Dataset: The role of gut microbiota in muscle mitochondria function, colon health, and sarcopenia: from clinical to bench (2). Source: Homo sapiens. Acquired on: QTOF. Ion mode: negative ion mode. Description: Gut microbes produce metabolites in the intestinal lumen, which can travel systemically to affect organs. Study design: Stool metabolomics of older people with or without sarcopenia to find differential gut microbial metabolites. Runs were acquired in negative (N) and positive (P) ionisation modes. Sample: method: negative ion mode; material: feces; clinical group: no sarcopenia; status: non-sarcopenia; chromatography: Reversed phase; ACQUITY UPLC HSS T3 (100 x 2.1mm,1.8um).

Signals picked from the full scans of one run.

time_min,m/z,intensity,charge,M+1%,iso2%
2.69,321.922,4.4e2,-,-,-
2.69,180.831,2.6e2,-,-,-
2.70,521.257,3.8e2,-,-,-
2.71,145.051,1.0e3,-,-,-
2.72,257.139,8.2e2,-,-,-
2.72,712.361,3.8e2,-,-,-
2.72,119.947,3.4e2,-,-,-
2.72,983.990,3.3e2,-,-,-
2.73,230.996,1.3e3,-,-,-
2.73,203.886,5.6e2,-,-,-
2.74,203.092,3.5e2,-,-,-
2.74,316.187,7.3e2,-,-,-
2.74,365.135,3.5e2,-,-,-
2.74,255.936,3.4e2,-,-,-
2.74,194.956,2.5e2,-,-,-
2.75,94.030,5.3e2,-,-,-
2.75,186.856,3.0e2,-,-,-
2.77,243.171,7.4e2,-,-,-
2.77,631.232,4.3e2,-,-,-
2.78,254.949,2.7e2,-,-,-
2.79,359.080,5.1e2,-,-,-
2.79,187.098,5.0e2,-,-,-
2.79,353.196,4.5e2,-,-,-
2.79,181.050,3.1e2,-,-,-
2.79,224.827,6.8e2,-,-,-
2.79,137.061,3.0e2,-,-,-
2.80,203.833,4.2e2,-,-,-
2.80,217.851,3.1e2,-,-,-
2.82,165.020,9.1e2,-,-,-
2.82,201.113,5.9e2,-,-,-
2.82,343.198,5.0e2,-,-,-
2.83,101.061,6.6e2,-,-,-
2.84,121.030,1.1e3,-,-,-
2.84,245.043,3.5e2,-,-,-
2.84,138.056,9.4e2,-,-,-
2.84,486.256,5.8e2,-,-,-
2.84,383.902,5.7e2,-,-,-
2.84,81.035,4.9e2,-,-,-
2.84,347.925,4.1e2,-,-,-
2.85,385.898,4.8e2,-,-,-
2.85,268.047,4.6e2,-,-,-
2.85,505.206,4.3e2,-,-,-
2.86,243.172,5.3e2,-,-,-
2.86,286.176,3.6e2,-,-,-
2.86,173.012,2.6e2,-,-,-
2.87,358.197,8.5e2,-,-,-
2.87,113.062,3.8e2,-,-,-
2.87,167.908,2.5e2,-,-,-
2.88,345.148,5.3e2,-,-,-
2.89,671.335,5.9e2,-,-,-
2.89,178.951,3.2e2,-,-,-
2.89,185.082,3.2e2,-,-,-
2.89,393.893,3.1e2,-,-,-
2.90,210.900,3.3e2,-,-,-
2.91,198.907,4.1e2,-,-,-
2.91,185.875,2.8e2,-,-,-
2.92,254.948,2.9e2,-,-,-
2.93,955.968,3.3e2,-,-,-
2.93,119.036,2.8e2,-,-,-
2.94,215.084,5.7e2,-,-,-
2.94,321.107,5.2e2,-,-,-
2.94,117.035,4.8e2,-,-,-
2.94,813.409,4.0e2,-,-,-
2.95,370.881,1.3e3,-,-,-
2.95,269.041,1.2e3,-,-,-
2.95,325.994,9.2e2,-,-,-
2.95,134.061,8.9e2,-,-,-
2.95,413.096,7.5e2,-,-,-
2.95,304.014,7.2e2,-,-,-
2.95,144.045,6.8e2,-,-,-
2.95,132.046,6.5e2,-,-,-
2.95,118.030,5.7e2,-,-,-
2.95,330.910,5.7e2,-,-,-
2.95,242.022,5.6e2,-,-,-
2.95,306.989,5.1e2,-,-,-
2.95,435.080,4.8e2,-,-,-
2.95,120.045,4.5e2,-,-,-
2.95,228.028,3.0e2,-,-,-
2.95,205.025,2.8e2,-,-,-
2.96,178.051,7.5e2,-,-,-
2.96,264.004,5.6e2,-,-,-
2.96,267.025,5.1e2,-,-,-
2.96,291.023,4.9e2,-,-,-
2.96,241.108,4.5e2,-,-,-
2.96,393.899,3.6e2,-,-,-
2.96,97.961,3.3e2,-,-,-
2.96,344.182,3.0e2,-,-,-
2.97,606.200,5.6e2,-,-,-
2.98,119.018,7.8e2,-,-,-
2.98,236.093,4.8e2,-,-,-
2.98,363.941,3.7e2,-,-,-
2.98,201.025,3.0e2,-,-,-
2.98,181.015,2.9e2,-,-,-
2.99,158.847,5.0e2,-,-,-
2.99,171.066,3.6e2,-,-,-
3.00,217.851,4.0e2,-,-,-
3.00,243.171,3.5e2,-,-,-
3.00,1036.993,2.7e2,-,-,-
3.01,154.062,3.4e2,-,-,-
3.03,257.139,1.4e3,-,-,-
3.03,241.041,6.5e2,-,-,-
3.03,265.084,5.9e2,-,-,-
3.03,137.025,4.5e2,-,-,-
3.03,341.071,4.1e2,-,-,-
3.03,185.875,2.9e2,-,-,-
3.03,268.059,1.3e3,-,-,-
3.03,303.031,1.1e3,-,-,-
3.03,347.919,6.9e2,-,-,-
3.03,303.144,5.7e2,-,-,-
3.03,325.957,5.4e2,-,-,-
3.03,403.934,4.5e2,-,-,-
3.03,93.035,4.5e2,-,-,-
3.03,389.153,4.2e2,-,-,-
3.03,166.866,3.9e2,-,-,-
3.04,82.071,4.9e2,-,-,-
3.05,365.127,1.1e3,-,-,-
3.05,176.837,1.1e3,-,-,-
3.05,223.062,3.9e2,-,-,-
3.05,393.893,3.9e2,-,-,-
3.06,371.043,7.8e2,-,-,-
3.06,344.182,6.3e2,-,-,-
3.06,181.050,4.4e2,-,-,-
3.06,243.124,4.2e2,-,-,-
3.06,955.969,2.9e2,-,-,-
3.07,369.191,7.5e2,-,-,-
3.07,537.245,6.1e2,-,-,-
3.07,599.236,6.0e2,-,-,-
3.07,115.077,5.3e2,-,-,-
3.07,363.119,4.5e2,-,-,-
3.07,329.196,4.5e2,-,-,-
3.07,503.191,4.4e2,-,-,-
3.08,283.930,4.1e2,-,-,-
3.08,97.066,7.2e2,-,-,-
3.08,245.035,5.7e2,-,-,-
3.09,214.880,2.9e2,-,-,-
3.10,109.030,6.2e2,-,-,-
3.11,151.040,1.3e3,-,-,-
3.11,107.051,6.2e2,-,-,-
3.11,195.771,4.1e2,-,-,-
3.12,311.881,7.7e2,-,-,-
3.12,313.878,6.4e2,-,-,-
3.12,119.947,3.8e2,-,-,-
3.12,421.114,2.8e2,-,-,-
3.13,201.113,1.2e3,-,-,-
3.13,397.186,1.0e3,-,-,-
3.13,222.830,7.3e2,-,-,-
3.13,185.082,3.7e2,-,-,-
3.14,194.955,2.7e2,-,-,-
3.15,291.988,3.9e2,-,-,-
3.15,245.895,3.4e2,-,-,-
3.16,564.264,1.3e3,-,-,-
3.16,255.088,8.4e2,-,-,-
3.17,375.130,1.2e3,-,-,-
3.17,438.126,7.9e2,-,-,-
3.17,369.190,5.6e2,-,-,-
3.17,983.990,2.5e2,-,-,-
3.18,243.124,3.6e2,-,-,-
3.19,516.211,9.7e2,-,-,-
3.19,220.061,7.0e2,-,-,-
3.20,311.116,9.0e2,-,-,-
3.21,394.113,5.1e2,-,-,-
3.22,331.118,7.5e2,-,-,-
3.23,499.253,9.0e2,-,-,-
3.23,236.057,4.0e2,-,-,-
3.23,281.042,3.8e2,-,-,-
3.24,231.069,1.3e3,-,-,-
3.24,410.034,1.1e3,-,-,-
3.24,281.106,1.0e3,-,-,-
3.24,412.032,9.0e2,-,-,-
3.24,450.006,6.6e2,-,-,-
3.24,405.118,5.6e2,-,-,-
3.24,173.013,3.5e2,-,-,-
3.25,367.173,3.4e2,-,-,-
3.25,206.047,3.1e2,-,-,-
3.26,254.949,3.9e2,-,-,-
3.26,256.821,2.8e2,-,-,-
3.27,357.213,4.2e2,-,-,-
3.27,184.883,4.0e2,-,-,-
3.27,203.092,2.8e2,-,-,-
3.27,201.025,2.7e2,-,-,-
3.28,113.989,2.9e2,-,-,-
3.28,243.081,8.1e2,-,-,-
3.29,223.843,6.8e2,-,-,-
3.29,137.061,6.1e2,-,-,-
3.29,330.202,5.3e2,-,-,-
3.29,311.116,4.9e2,-,-,-
3.29,232.975,3.3e2,-,-,-
3.30,499.253,6.6e2,-,-,-
3.30,181.839,2.8e2,-,-,-
3.30,130.943,2.3e2,-,-,-
3.31,217.108,1.3e3,-,-,-
3.31,119.947,3.6e2,-,-,-
3.31,269.915,3.5e2,-,-,-
3.32,243.897,6.3e2,-,-,-
3.32,983.990,2.7e2,-,-,-
3.33,300.192,4.0e2,-,-,-
3.33,281.103,3.4e2,-,-,-
3.33,243.124,3.2e2,-,-,-
3.33,137.024,7.0e2,-,-,-
3.33,215.093,4.6e2,-,-,-
3.34,159.066,1.2e3,-,-,-
3.34,372.213,7.0e2,-,-,-
3.34,135.046,3.6e2,-,-,-
3.35,111.046,7.6e2,-,-,-
3.35,419.170,4.3e2,-,-,-
3.36,106.043,1.0e3,-,-,-
3.36,427.951,9.1e2,-,-,-
3.36,233.043,8.0e2,-,-,-
3.36,335.924,7.9e2,-,-,-
3.36,236.018,7.3e2,-,-,-
3.36,303.087,7.0e2,-,-,-
3.36,79.056,6.6e2,-,-,-
3.36,208.999,6.0e2,-,-,-
3.36,429.948,5.8e2,-,-,-
3.36,661.205,5.6e2,-,-,-
3.36,309.029,5.0e2,-,-,-
3.36,83.051,4.3e2,-,-,-
3.36,380.134,4.0e2,-,-,-
3.36,338.900,3.5e2,-,-,-
3.36,287.959,3.1e2,-,-,-
3.36,342.003,2.8e2,-,-,-
3.36,514.892,2.7e2,-,-,-
3.36,210.997,2.5e2,-,-,-
3.37,270.989,9.5e2,-,-,-
3.37,109.030,7.3e2,-,-,-
3.37,317.138,6.2e2,-,-,-
3.37,371.892,5.9e2,-,-,-
3.37,373.889,3.6e2,-,-,-
3.37,309.885,3.1e2,-,-,-
3.38,377.135,9.0e2,-,-,-
3.38,337.922,5.1e2,-,-,-
3.38,579.206,5.7e2,-,-,-
3.38,203.129,5.2e2,-,-,-
3.38,221.046,4.3e2,-,-,-
3.38,223.061,3.9e2,-,-,-
3.38,393.893,3.4e2,-,-,-
3.39,199.097,8.2e2,-,-,-
3.40,283.118,6.3e2,-,-,-
3.40,201.025,3.2e2,-,-,-
3.41,1036.993,3.1e2,-,-,-
3.42,239.059,7.8e2,-,-,-
3.42,173.082,4.4e2,-,-,-
3.42,301.002,3.8e2,-,-,-
3.43,309.123,6.2e2,-,-,-
3.43,201.889,6.0e2,-,-,-
3.43,256.822,2.5e2,-,-,-
3.43,131.072,9.8e2,-,-,-
3.43,394.113,3.8e2,-,-,-
3.43,269.913,3.3e2,-,-,-
3.46,182.083,8.2e2,-,-,-
3.46,185.082,3.2e2,-,-,-
3.46,209.085,3.1e2,-,-,-
3.48,565.227,7.9e2,-,-,-
3.48,245.895,3.6e2,-,-,-
3.48,89.007,2.4e2,-,-,-
3.48,165.056,7.4e2,-,-,-
3.48,185.039,4.7e2,-,-,-
3.48,203.886,4.2e2,-,-,-
3.49,247.118,5.0e2,-,-,-
3.49,119.037,4.6e2,-,-,-
3.49,97.960,3.5e2,-,-,-
3.49,514.892,3.2e2,-,-,-
3.50,832.915,7.8e2,2,104,-
3.50,127.077,6.2e2,-,-,-
3.50,285.170,4.5e2,-,-,-
3.50,181.839,2.9e2,-,-,-
3.50,166.833,2.8e2,-,-,-
3.51,666.220,7.2e2,-,-,-
3.51,171.066,4.1e2,-,-,-
3.51,371.884,2.3e2,-,-,-
3.52,541.334,4.5e2,-,-,-
3.53,144.045,8.4e2,-,-,-
3.53,289.039,6.3e2,-,-,-
3.53,131.038,5.5e2,-,-,-
3.54,227.129,1.2e3,-,-,-
3.54,358.197,4.0e2,-,-,-
3.54,268.953,2.7e2,-,-,-
3.55,215.093,8.3e2,-,-,-
3.56,206.082,6.0e2,-,-,-
3.56,309.100,5.3e2,-,-,-
3.57,643.169,5.4e2,-,-,-
3.57,983.991,3.1e2,-,-,-
3.58,141.056,1.1e3,-,-,-
3.58,323.901,8.2e2,-,-,-
3.58,279.015,6.6e2,-,-,-
3.58,260.008,5.3e2,-,-,-
3.58,217.024,4.1e2,-,-,-
3.58,257.034,3.4e2,-,-,-
3.58,283.930,1.3e3,-,-,-
3.58,244.043,9.2e2,-,-,-
3.58,377.162,7.1e2,-,-,-
3.58,287.925,6.6e2,-,-,-
3.60,514.891,2.9e2,-,-,-
3.61,505.206,5.3e2,-,-,-
3.61,78.960,4.2e2,-,-,-
3.61,89.007,3.1e2,-,-,-
3.61,1036.993,3.1e2,-,-,-
3.62,243.897,5.9e2,-,-,-
3.62,305.106,5.0e2,-,-,-
3.62,184.881,2.9e2,-,-,-
3.62,361.140,1.1e3,-,-,-
3.62,389.123,9.4e2,-,-,-
3.62,329.102,8.5e2,-,-,-
3.62,392.098,7.9e2,-,-,-
3.62,365.079,6.6e2,-,-,-
3.63,333.144,5.4e2,-,-,-
3.63,247.155,4.9e2,-,-,-
3.63,269.915,3.4e2,-,-,-
3.63,358.198,3.3e2,-,-,-
3.63,363.942,3.1e2,-,-,-
3.64,409.113,7.5e2,-,-,-
3.64,269.951,7.3e2,-,-,-
3.64,181.839,3.3e2,-,-,-
3.65,696.322,4.5e2,-,-,-
3.65,145.862,4.0e2,-,-,-
3.65,217.850,3.6e2,-,-,-
3.65,256.822,3.4e2,-,-,-
3.66,171.066,2.7e2,-,-,-
3.67,207.066,8.2e2,-,-,-
3.67,411.204,6.7e2,-,-,-
3.67,243.123,4.6e2,-,-,-
3.67,357.122,8.3e2,-,-,-
3.67,259.145,6.9e2,-,-,-
3.67,384.140,5.1e2,-,-,-
3.67,201.025,3.2e2,-,-,-
3.67,184.885,3.0e2,-,-,-
3.68,367.175,7.0e2,-,-,-
3.68,271.948,5.6e2,-,-,-
3.69,241.145,4.3e2,-,-,-
3.70,227.128,1.3e3,-,-,-
3.70,254.948,3.5e2,-,-,-
3.70,97.961,2.9e2,-,-,-
3.71,99.082,6.3e2,-,-,-
3.71,615.283,3.7e2,-,-,-
3.71,227.091,3.1e2,-,-,-
3.72,115.077,5.8e2,-,-,-
3.72,220.846,4.8e2,-,-,-
3.72,291.989,3.3e2,-,-,-
3.72,113.989,3.1e2,-,-,-
3.72,185.875,3.0e2,-,-,-
3.74,184.883,4.4e2,-,-,-
3.74,99.926,3.4e2,-,-,-
3.76,333.922,4.7e2,-,-,-
3.76,261.134,4.7e2,-,-,-
3.77,549.232,1.0e3,-,-,-
3.77,111.082,9.4e2,-,-,-
3.77,327.086,7.0e2,-,-,-
3.77,297.947,5.0e2,-,-,-
3.77,195.064,3.6e2,-,-,-
3.78,133.033,4.8e2,-,-,-
3.79,165.056,9.7e2,-,-,-
3.79,295.122,6.4e2,-,-,-
3.79,258.819,2.8e2,-,-,-
3.80,305.106,5.3e2,-,-,-
3.80,244.065,3.6e2,-,-,-
3.81,194.956,3.4e2,-,-,-
3.81,329.103,3.1e2,-,-,-
3.82,235.025,5.3e2,-,-,-
3.82,257.138,3.2e2,-,-,-
3.82,206.082,4.9e2,-,-,-
3.82,78.959,3.5e2,-,-,-
3.83,275.149,4.1e2,-,-,-
3.83,659.190,3.8e2,-,-,-
3.84,203.129,6.4e2,-,-,-
3.84,198.907,4.8e2,-,-,-
3.84,481.242,4.5e2,-,-,-
3.84,225.112,4.1e2,-,-,-
3.85,283.155,1.3e3,-,-,-
3.85,217.850,3.9e2,-,-,-
3.86,281.102,1.1e3,-,-,-
3.86,485.274,6.8e2,-,-,-
3.86,97.961,3.2e2,-,-,-
3.87,373.916,5.8e2,-,-,-
3.87,165.092,5.2e2,-,-,-
3.87,256.821,3.6e2,-,-,-
3.87,195.066,3.5e2,-,-,-
3.87,333.946,1.1e3,-,-,-
3.87,361.222,9.3e2,-,-,-
3.87,245.058,9.2e2,-,-,-
3.87,231.064,8.4e2,-,-,-
3.87,123.082,6.5e2,-,-,-
3.87,419.170,6.3e2,-,-,-
3.87,335.944,6.0e2,-,-,-
3.87,310.024,4.5e2,-,-,-
3.87,267.040,3.9e2,-,-,-
3.88,231.123,5.0e2,-,-,-
3.88,329.030,4.2e2,-,-,-
3.89,243.124,3.3e2,-,-,-
3.89,219.124,3.2e2,-,-,-
3.90,217.108,1.3e3,-,-,-
3.90,233.093,1.1e3,-,-,-
3.90,194.956,3.0e2,-,-,-
3.91,157.087,9.5e2,-,-,-
3.91,305.151,4.4e2,-,-,-
3.91,173.013,3.2e2,-,-,-
3.92,167.035,4.0e2,-,-,-
3.92,127.076,3.3e2,-,-,-
3.92,275.149,3.1e2,-,-,-
3.92,983.990,2.9e2,-,-,-
3.92,245.895,3.3e2,-,-,-
